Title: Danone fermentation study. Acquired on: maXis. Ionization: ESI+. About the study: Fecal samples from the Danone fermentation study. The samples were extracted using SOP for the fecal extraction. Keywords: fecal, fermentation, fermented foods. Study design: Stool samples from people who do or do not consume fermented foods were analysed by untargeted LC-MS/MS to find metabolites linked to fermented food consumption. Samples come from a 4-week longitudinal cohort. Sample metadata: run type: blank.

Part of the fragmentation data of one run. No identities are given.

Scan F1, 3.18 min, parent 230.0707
# m/z (Th)	Abund
105.0340	79
106.0378	6
137.0139	2
149.0603	19
150.0633	22
151.0669	2
160.9897	5
163.0270	8
179.0020	17
181.0402	14
197.0137	29
198.0195	2
207.0535	5
212.0992	5
215.0240	52
216.0279	3
225.0644	12
230.0707	100

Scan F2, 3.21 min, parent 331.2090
# m/z (Th)	Abund
109.1004	3
111.0449	2
111.0782	1
141.1293	1
149.0603	27
165.0588	2
166.1217	2
182.0814	1
192.0920	2
197.0972	2
199.0706	3
199.1252	2
208.8125	2
210.0837	2
211.0811	2
221.0970	1
227.1390	1
230.0759	2
233.1314	1
246.0740	2
246.1026	2
257.1180	2
265.1634	2
267.0414	2
280.1281	2
282.0833	2
291.0859	2
298.0474	2
301.1165	5
306.1203	1
313.1644	2
322.1137	1
323.1497	2
329.1351	1
329.1932	5
331.2103	100

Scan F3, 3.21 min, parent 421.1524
# m/z (Th)	Abund
122.0372	8
128.0688	6
138.9985	5
149.0605	25
173.0508	7
183.0679	8
186.9682	7
187.0338	6
197.0012	9
197.1003	6
199.0043	7
201.0834	6
206.1245	7
211.0955	34
215.0259	9
216.1212	6
217.0851	12
229.0742	11
233.0802	13
235.0450	10
238.0547	6
247.0863	100
248.0913	6
249.0802	6
260.0929	6
263.0932	6
284.0414	7
285.0901	6
308.6834	8
313.1910	6
315.1083	6
323.0714	6
359.4430	6
392.9964	6
398.9841	5
421.1562	71

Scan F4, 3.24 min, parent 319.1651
# m/z (Th)	Abund
99.0445	5
124.0756	5
126.0913	11
128.0443	5
134.0599	7
137.0565	6
140.0795	5
148.0764	41
151.0379	5
156.0786	6
166.0870	100
167.0908	6
176.0432	4
176.0720	13
182.9125	5
187.0946	5
191.1145	5
194.0816	56
195.0926	7
222.0657	5
222.0946	7
225.8586	5
243.1226	5
244.1751	4
257.0475	5
273.1590	41
274.1682	5
279.0814	5
291.1757	10
299.1487	5
301.1552	41
301.2030	5
302.1610	8
317.1311	9
317.1878	5
319.1622	58

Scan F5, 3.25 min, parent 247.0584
# m/z (Th)	Abund
105.0680	5
116.0707	5
124.0878	5
135.1157	4
175.1519	11
178.0627	6
179.0039	4
179.0674	6
181.0417	4
193.1585	13
194.1516	6
195.1383	3
197.0166	5
203.0563	5
211.0311	4
213.0929	5
215.0253	8
218.8421	6
228.1651	5
229.1075	4
229.1365	8
239.0766	4
247.0578	100

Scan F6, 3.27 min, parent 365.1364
# m/z (Th)	Abund
105.0405	6
123.1148	5
128.0521	4
143.0945	6
149.0953	8
157.0197	4
157.0476	4
173.0981	6
179.0118	4
197.1328	4
209.0412	5
215.0247	5
217.0767	6
218.0538	4
221.0793	5
222.0535	5
227.0867	5
241.1039	4
243.0695	4
248.0909	5
249.0705	4
257.1295	4
269.1787	5
277.1799	4
286.1654	5
293.1300	5
293.2237	4
298.1158	4
311.1559	5
325.1601	6
329.1758	4
336.2025	6
349.2005	8
363.1360	6
363.2427	7
365.1360	100

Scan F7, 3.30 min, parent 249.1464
# m/z (Th)	Abund
95.0457	10
109.0276	5
112.0501	6
123.0806	4
144.0583	6
145.0998	7
146.0118	8
155.0035	6
159.1162	7
160.9902	5
167.0729	7
172.0316	6
175.9180	4
182.1119	6
184.9972	6
197.0660	6
199.0827	8
204.9222	4
207.1026	6
208.0146	6
208.0369	7
215.0222	15
221.0791	5
224.1037	7
229.0851	6
235.0185	7
243.0973	11
245.1049	8
249.1452	100

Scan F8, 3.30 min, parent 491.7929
# m/z (Th)	Abund
87.0446	53
89.0685	36
144.0772	37
169.1232	34
177.0629	31
177.1115	36
210.1381	35
215.1359	31
222.0683	31
232.1288	57
243.0562	35
247.0809	32
251.1415	31
265.1430	47
281.1762	50
283.0102	44
306.0973	30
323.1281	31
327.0623	41
334.7364	30
342.1234	40
348.1269	38
352.1721	32
355.1278	35
377.6513	34
398.0894	31
437.3132	42
439.1465	31
456.3565	32
457.1221	31
472.3085	35
475.1826	32
483.1189	32
483.3026	34
483.7757	100
489.2296	38

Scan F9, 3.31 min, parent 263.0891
# m/z (Th)	Abund
81.0680	7
86.0974	6
90.0300	8
99.0459	9
101.0248	5
111.0852	5
125.0620	7
136.0774	5
140.1346	7
151.0750	12
154.9076	5
154.9786	9
163.0723	9
169.9886	5
170.1247	5
173.0612	6
185.0830	8
187.0972	6
195.0107	7
198.9238	6
200.0800	11
206.0761	7
207.7591	8
209.0745	6
217.9921	5
221.0384	6
221.0830	8
227.1581	7
229.1165	7
231.0588	11
233.1195	5
241.9141	6
244.1161	5
246.1169	6
261.1203	7
263.0906	100

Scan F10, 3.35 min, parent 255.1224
# m/z (Th)	Abund
81.0705	5
84.0798	4
86.0618	5
89.0617	9
97.9771	5
105.0351	14
118.0879	7
119.0847	4
137.1311	4
149.0594	100
149.0932	7
150.0640	24
151.0419	8
151.0831	6
154.1570	4
159.9655	4
168.0957	5
169.0845	4
169.1740	5
175.0776	4
179.0691	6
180.0162	4
180.1060	6
188.0943	4
195.1228	4
208.1581	4
218.9854	5
219.1044	4
221.0792	10
226.1479	5
230.0553	7
234.1588	5
235.1097	4
239.1500	4
245.0528	4
255.1206	6

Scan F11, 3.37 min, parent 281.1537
# m/z (Th)	Abund
107.0494	90
116.0607	8
121.0666	7
124.0820	11
129.0724	8
132.0529	12
133.0661	93
134.0661	14
135.0512	9
147.0828	36
148.0825	11
153.0594	8
161.0935	14
163.0318	9
166.0619	12
167.0791	8
178.1284	9
187.1114	36
188.1191	20
196.0771	7
196.1020	12
203.0658	7
205.1154	9
206.1335	7
207.0958	15
207.1510	8
209.0765	19
221.8273	7
234.1192	13
235.0841	7
239.2411	9
254.1245	7
262.1373	9
270.0743	10
277.1005	8
281.1496	100

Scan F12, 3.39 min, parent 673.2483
# m/z (Th)	Abund
133.0657	3
149.0665	2
149.0979	4
177.0946	5
180.9858	4
181.0499	100
182.0541	14
183.0558	3
199.0639	11
285.1152	2
301.1085	3
307.0691	3
313.0814	5
325.0752	4
325.7782	3
331.1205	3
331.1519	10
332.1589	6
334.1453	3
337.6656	3
339.1112	3
343.0979	16
344.1061	4
355.2142	4
357.1709	3
383.9888	3
397.1736	4
441.1653	3
444.1432	3
506.1129	4
511.1910	3
517.6559	3
560.1898	3
562.1121	3
613.6631	3
621.8237	3

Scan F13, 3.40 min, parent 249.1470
# m/z (Th)	Abund
100.1183	3
105.0303	4
106.0370	2
107.0493	3
117.0896	2
119.0388	5
129.0584	3
135.0827	3
140.0715	5
168.9957	3
173.0974	3
185.0993	2
189.0924	2
190.1012	4
190.9660	3
193.0192	5
196.0315	3
196.0711	8
197.0078	3
207.0544	3
207.1227	5
209.0507	2
211.8897	3
227.0266	3
227.0766	4
231.1023	3
233.1137	2
238.0104	3
239.0636	2
249.1462	100

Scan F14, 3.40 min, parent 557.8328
# m/z (Th)	Abund
89.0595	57
107.0746	22
133.0873	47
144.0777	62
160.0848	19
166.0850	45
175.0865	21
177.1104	37
178.1150	34
183.2008	25
188.1067	26
210.1195	25
221.1378	22
233.0704	36
254.1410	30
277.0919	26
277.1642	37
285.0747	24
295.6901	19
306.1860	20
322.1224	21
335.1779	18
337.1549	18
343.0955	20
349.1609	25
353.1449	20
391.1215	21
438.2133	20
445.2314	21
493.0308	21
514.3043	19
546.8407	26
549.3273	49
549.8093	40
555.2402	36
557.8292	100

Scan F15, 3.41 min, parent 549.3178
# m/z (Th)	Abund
89.0601	58
111.0750	21
120.0793	15
124.0822	13
133.0875	61
134.0302	14
166.0922	17
177.1104	14
187.1073	12
189.0898	11
215.0679	12
221.1369	11
232.1246	16
233.0733	23
243.1550	21
250.9100	12
254.1504	11
259.0876	21
269.1621	10
271.0723	13
297.0756	11
309.1903	15
320.9330	11
331.0930	10
337.1035	100
338.1115	38
365.0342	18
411.1241	10
455.3416	11
461.1433	12
477.0721	11
516.1402	12
526.9780	26
529.3351	13
547.2102	11
547.2806	16

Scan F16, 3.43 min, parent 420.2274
# m/z (Th)	Abund
80.0577	2
99.9855	2
123.1149	4
126.0922	4
133.0645	7
135.0447	2
158.9299	2
166.0819	2
167.0839	2
178.0873	3
217.1436	2
221.1176	3
221.1411	2
226.0831	2
233.0473	2
233.0883	3
234.0757	3
234.1185	4
235.1239	10
236.1272	3
249.0874	4
263.0851	2
277.1350	3
285.1484	2
292.1287	3
295.1439	100
296.1135	3
296.1498	16
319.0518	2
319.1046	2
323.2337	3
350.1285	3
360.1435	2
373.1671	2
418.2007	3
420.2272	63

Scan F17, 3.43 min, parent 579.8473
# m/z (Th)	Abund
89.0604	49
124.0861	17
133.0860	47
151.0730	14
165.0507	13
166.0965	30
167.0571	15
177.1147	34
178.1291	22
209.0747	21
229.1678	16
241.1403	16
264.1208	23
267.1553	18
293.1886	18
333.1302	20
413.1320	14
435.9683	19
443.7542	13
452.1818	14
457.2181	14
461.1404	16
493.9179	14
507.2833	17
527.3008	18
568.8558	17
569.3635	27
571.3367	61
571.8334	60
577.2927	15
579.8458	100

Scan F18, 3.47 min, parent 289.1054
# m/z (Th)	Abund
95.0872	6
99.0498	8
120.0819	5
126.0578	5
134.0675	5
153.0024	5
160.0895	6
165.0184	4
165.0657	6
171.0180	6
172.0369	8
173.0806	6
206.1608	5
211.0849	7
212.1093	6
215.0240	22
216.1214	8
223.1220	5
224.0883	5
229.0305	7
231.0390	6
231.0652	14
232.0629	5
236.0593	8
237.9774	7
238.0443	14
241.1686	7
253.0913	5
266.0927	4
272.2082	5
280.3310	5
281.1086	5
283.0325	4
284.1881	5
287.1227	7
289.1078	100

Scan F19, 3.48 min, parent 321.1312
# m/z (Th)	Abund
79.0561	5
111.0814	5
115.0383	5
121.0679	4
123.0709	5
124.1209	4
125.0849	5
126.0929	7
135.0802	11
149.0962	5
150.0939	8
168.1075	5
169.0834	4
174.0910	4
191.1497	5
204.9939	4
209.1136	5
220.1088	9
235.1263	6
241.0874	5
243.1060	6
247.0702	6
250.8788	4
276.6955	5
278.9351	5
292.1733	5
299.0479	10
300.0283	5
304.1965	5
305.1538	8
309.0978	6
313.1101	6
317.2025	9
319.1709	9
319.2222	5
321.1291	100

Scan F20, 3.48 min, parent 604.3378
# m/z (Th)	Abund
89.0618	15
133.0876	29
177.1143	14
181.0497	16
219.1195	13
222.1354	11
228.1300	10
232.1345	23
235.1096	10
259.0890	12
289.1051	39
290.1067	10
295.1428	13
302.1541	10
315.2085	11
317.1158	18
329.1977	12
331.6557	11
337.1072	20
349.9489	12
363.1277	11
383.0076	11
464.2151	14
496.2455	10
506.8995	12
508.9946	12
544.2975	10
562.1989	10
567.2903	12
570.3555	10
593.3413	14
594.3395	14
601.3289	16
601.8596	21
602.3637	17
604.3362	100

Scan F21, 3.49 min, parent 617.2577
# m/z (Th)	Abund
86.0986	5
89.0610	4
109.0311	4
147.0723	3
166.0944	3
188.1012	5
198.7802	4
199.1250	4
202.0843	5
210.1218	5
229.1412	5
232.1329	5
245.0896	4
259.1107	3
262.1539	4
265.0486	4
300.1145	4
317.1247	5
331.9539	4
332.1284	5
353.1965	4
355.1125	7
365.1773	4
366.1561	4
383.1679	3
471.1312	4
491.2367	4
492.2388	4
508.2151	3
558.0204	4
559.0613	4
559.6907	4
614.2188	5
615.1626	5
615.3093	12
617.2590	100

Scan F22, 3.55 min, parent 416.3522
# m/z (Th)	Abund
88.0483	1
89.0621	2
107.0494	1
118.9989	1
126.1342	1
129.9355	1
133.0958	1
146.0966	1
151.8930	1
152.0470	1
157.9974	1
168.0984	1
173.0647	2
187.0721	1
194.1246	1
195.0687	2
203.0678	1
205.0864	4
209.1270	1
235.0938	3
246.1369	1
254.0566	1
265.1067	1
273.0907	1
287.0316	1
300.0822	1
312.0039	1
329.0454	1
330.0916	1
330.1226	1
353.2134	1
360.0832	1
369.0765	1
371.1541	1
414.3344	12
416.3538	100

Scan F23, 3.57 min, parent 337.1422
# m/z (Th)	Abund
84.0737	8
91.0563	11
98.0600	12
107.0496	7
109.1000	12
114.8672	12
126.0919	7
143.0966	13
153.0682	8
163.0746	10
167.0310	8
172.9238	12
179.1750	7
192.1044	8
207.0797	12
215.0183	12
215.1390	8
222.1295	8
223.1171	14
225.0059	10
243.1504	10
261.8059	17
283.1851	8
292.0967	8
293.1411	11
295.0792	8
299.1300	9
300.1075	7
303.2994	7
312.1377	14
313.0555	9
318.1671	10
326.1583	17
327.1584	12
330.0888	10
335.1841	100

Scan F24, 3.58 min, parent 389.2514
# m/z (Th)	Abund
83.0775	5
119.0867	5
132.0522	6
140.0463	5
146.0691	5
150.9885	6
167.0730	10
177.0631	11
191.0822	8
195.0650	9
196.0987	5
197.0766	5
201.0024	5
213.0816	5
215.0714	5
226.0221	6
229.0553	6
231.0935	5
249.0849	7
261.1081	5
273.1168	6
278.9559	6
290.0506	5
291.0786	5
293.0811	7
301.0953	7
307.0934	9
337.1063	11
338.1152	10
369.1422	7
372.1143	5
380.1674	5
387.2026	5
387.2368	5
387.2736	8
389.2498	100

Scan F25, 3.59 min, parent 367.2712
# m/z (Th)	Abund
81.0704	14
106.0391	8
117.0908	32
127.0351	9
149.0589	9
149.1020	10
163.0299	8
173.0960	9
175.0422	9
175.1350	12
177.0922	8
180.1154	8
185.1085	11
190.9399	9
197.0946	8
224.0530	8
225.0819	9
225.1106	8
232.9777	8
233.1744	8
249.1258	10
263.1244	9
289.1440	8
293.1045	10
301.2158	9
307.1502	11
313.0427	11
320.1363	8
334.1807	12
349.2014	11
352.2149	8
353.1084	13
357.1101	26
358.1583	9
365.1398	100
365.1982	28

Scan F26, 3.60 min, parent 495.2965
# m/z (Th)	Abund
396.3271	58
397.3314	16
398.3299	2
414.3358	100
415.3407	26
416.3451	5
495.2973	27

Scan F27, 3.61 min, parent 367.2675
# m/z (Th)	Abund
95.0875	6
117.0911	31
133.0987	8
151.0774	7
172.9669	7
175.1060	5
175.1311	20
189.0423	8
208.0932	10
226.0239	7
231.0493	6
237.1437	6
243.1576	5
246.1022	6
247.0623	5
251.1814	5
252.0813	6
267.0131	7
284.9874	5
286.1323	8
287.0262	7
297.0744	6
298.9724	5
309.1136	8
324.0904	8
326.6565	7
331.2123	7
336.1659	6
340.1582	6
343.9025	5
357.1023	11
359.0812	5
365.1370	100
365.1938	10
365.2298	7
367.2671	15

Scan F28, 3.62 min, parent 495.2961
# m/z (Th)	Abund
86.0999	2
133.0894	4
161.0623	2
167.0891	2
183.0955	2
206.1943	3
207.0532	2
295.0430	2
352.0060	2
364.3033	2
368.1136	2
382.0216	2
396.3282	70
397.2187	3
397.3267	8
397.4577	2
398.3359	6
399.3437	3
403.1473	2
414.2856	4
414.3386	100
415.3409	24
416.3708	2
454.2083	2
466.1811	2
477.2669	3
492.2829	4
492.3145	2
493.2802	3
495.2984	34

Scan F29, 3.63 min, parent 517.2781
# m/z (Th)	Abund
104.0539	15
145.0544	13
168.1129	14
184.0540	13
189.0742	16
196.0936	12
220.1136	11
229.1045	11
251.0598	15
251.1134	14
251.1781	14
278.7595	13
295.1047	15
297.1688	12
303.1483	18
305.1360	15
322.0669	16
357.2033	16
361.1562	13
372.0284	12
396.3224	62
397.3717	12
405.2140	15
407.0505	15
412.1603	12
416.1266	13
434.1881	12
456.2074	13
467.8589	13
470.0008	18
470.5184	13
479.1940	13
492.8155	14
515.2304	21
515.2651	27
517.2776	100

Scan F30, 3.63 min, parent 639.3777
# m/z (Th)	Abund
86.0795	6
131.0894	6
155.0726	6
212.1324	7
219.1121	6
222.1171	7
229.1112	6
271.0900	9
272.1539	11
285.1590	18
301.1539	12
323.1739	7
329.1458	13
337.1044	9
337.2083	9
340.1320	7
343.1756	17
344.1731	40
345.1714	6
355.0485	6
433.1471	6
467.2338	6
468.2468	66
469.2561	17
497.1327	7
514.2358	6
541.6022	6
582.3791	6
593.3331	94
594.3327	47
598.3216	6
611.1918	7
625.3315	6
637.2571	32
637.3354	8
639.3752	100

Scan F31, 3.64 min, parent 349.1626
# m/z (Th)	Abund
99.0457	4
111.1141	4
127.9192	5
133.1021	4
137.0588	5
140.0132	4
155.9260	4
191.8557	5
201.0943	5
211.1540	5
226.0761	4
229.0572	4
230.1022	4
234.9108	7
235.1065	4
237.7648	7
245.0062	4
245.1497	4
247.0885	5
248.1339	5
262.1093	6
273.0336	4
275.0278	4
275.1779	4
285.0362	4
285.0612	4
289.1801	5
291.1687	4
304.1173	6
314.2596	6
327.1046	4
333.2076	4
347.1487	6
347.1787	15
347.2235	6
349.1638	100

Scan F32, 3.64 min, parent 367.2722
# m/z (Th)	Abund
97.0647	8
106.0772	9
117.0909	28
121.0993	10
128.0732	9
134.9765	10
136.1210	10
137.1004	10
139.1125	11
145.0163	8
147.0788	9
165.9840	8
171.1193	8
193.1435	10
195.0974	13
196.0641	9
196.1015	11
199.0565	8
199.0969	8
213.1136	12
219.0703	13
219.0962	12
223.8476	8
225.1068	9
237.1823	9
261.1426	8
286.1004	12
297.1052	11
301.0369	8
332.2238	9
335.1810	10
340.3929	11
352.2111	10
365.1369	100
365.1938	31
365.2286	25

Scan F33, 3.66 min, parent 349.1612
# m/z (Th)	Abund
105.0344	8
112.0769	9
126.0921	8
147.0769	10
147.1198	9
165.1234	8
197.0572	14
200.1341	10
204.1288	12
225.0402	7
232.0716	8
241.0526	8
243.0668	16
250.7932	15
258.7149	12
265.1325	9
269.1944	7
282.0216	11
285.1281	9
287.0634	10
303.1523	8
303.1847	9
306.1699	11
307.6916	12
309.0121	11
323.9021	11
327.0416	8
327.8882	8
330.2634	8
331.2277	17
332.1257	12
333.2059	9
347.1284	14
347.1823	20
347.2340	17
349.1647	100

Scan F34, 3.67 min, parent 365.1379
# m/z (Th)	Abund
83.0502	4
93.0700	8
113.1340	4
123.1151	5
131.0746	5
161.0188	4
172.0900	4
180.0697	5
187.0223	4
192.0713	4
194.9359	6
224.1018	5
232.9553	4
235.9679	4
242.0942	4
244.0999	9
247.0912	5
251.1018	5
254.9136	4
257.0227	4
257.1245	5
258.0670	6
271.1252	5
271.2148	4
273.0740	4
277.1698	5
293.1082	4
296.0762	6
307.1540	4
307.8225	5
311.1629	5
347.2008	4
359.1107	4
363.1513	6
363.2026	9
365.1346	100

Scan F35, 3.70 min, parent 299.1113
# m/z (Th)	Abund
81.0695	13
98.0622	7
107.0879	8
110.9632	8
113.0634	14
126.0626	8
133.1013	10
171.0432	15
171.1196	8
174.9793	13
187.0837	11
187.1754	9
194.9908	11
199.1108	7
200.0821	7
202.1127	7
228.1044	12
230.1103	15
238.0621	7
240.0924	8
242.1807	8
247.1094	7
253.1181	7
253.2121	7
258.1163	11
261.1315	9
269.0549	7
271.0872	9
281.1782	11
281.2301	8
283.1437	10
283.9998	11
297.1068	9
297.1535	8
297.2514	8
299.1114	100

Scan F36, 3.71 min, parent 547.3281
# m/z (Th)	Abund
126.0839	6
136.0544	5
143.1175	5
165.0961	5
182.1005	6
224.1274	5
225.1411	7
233.0784	11
271.1458	11
272.1551	29
273.1560	12
285.1830	5
293.1534	5
297.1617	13
298.0826	5
298.1671	41
299.1710	12
303.1595	7
314.8768	5
321.1726	5
335.1421	7
337.1040	64
338.1081	16
339.1078	8
349.0625	5
379.1536	6
385.1991	5
422.2434	39
423.2436	16
426.6510	5
524.1734	5
526.4898	5
527.5020	6
532.8455	5
545.3030	11
547.3283	100

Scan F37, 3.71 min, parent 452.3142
# m/z (Th)	Abund
103.0377	6
109.0631	6
110.0722	6
117.0730	6
125.0963	6
129.1014	5
133.1012	5
136.0619	6
145.1037	8
156.0763	8
160.1225	5
173.1294	5
183.1368	5
213.0848	6
225.1248	5
233.0821	6
239.0959	6
243.0645	6
246.1276	5
254.1200	6
255.2135	6
283.0830	5
302.1348	7
309.1090	8
328.0413	6
333.1252	6
335.6536	5
367.1706	6
383.1455	8
406.3036	17
408.3195	8
411.1043	8
419.2643	8
423.1004	5
432.3263	15
452.3126	100

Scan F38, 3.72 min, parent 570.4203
# m/z (Th)	Abund
197.1564	9
200.2055	11
205.0362	8
215.0247	8
279.0890	9
279.1368	11
285.0901	8
292.0435	8
308.2026	8
314.1513	10
321.1827	9
326.8729	8
332.1219	8
332.2751	22
333.1714	8
337.1060	10
345.8877	9
371.0867	9
420.3341	9
435.0962	12
437.3372	8
446.7186	8
450.6910	9
461.0950	8
482.7783	9
494.0915	10
494.1873	10
496.1088	10
534.3284	8
542.1946	9
544.5081	9
549.3044	12
555.1673	13
567.3489	12
568.3860	18
570.4171	100

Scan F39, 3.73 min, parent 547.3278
# m/z (Th)	Abund
99.0455	8
123.1199	10
159.1118	13
230.0739	9
233.0779	25
241.1375	8
247.9343	9
272.1485	19
273.1548	12
283.1045	9
283.1441	13
285.0622	10
298.1678	37
299.1719	10
337.1041	100
338.1081	12
342.1066	8
356.0394	9
364.1314	8
389.1739	11
410.1165	8
414.7724	13
419.2237	8
422.2513	22
423.2475	30
443.2056	8
469.1269	8
472.2927	9
499.2487	8
500.7555	10
502.2346	8
510.3327	8
526.9952	22
545.3107	21
545.3455	21
547.3275	40

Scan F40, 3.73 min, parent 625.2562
# m/z (Th)	Abund
121.0647	25
194.0592	8
198.0576	8
201.0233	8
201.0567	19
204.9704	10
237.0912	12
265.0879	15
273.9465	8
285.2049	9
289.9483	14
309.2170	11
323.0896	11
342.1013	9
343.1583	8
344.2159	8
352.1125	8
364.1186	12
368.1053	10
393.9738	14
404.0633	9
455.9855	9
457.2031	11
482.4651	10
484.2324	10
488.1686	67
489.1700	9
490.1855	10
506.2424	9
540.0048	11
576.5058	8
578.2037	9
621.9723	8
622.0300	100
623.0347	45
625.2502	38
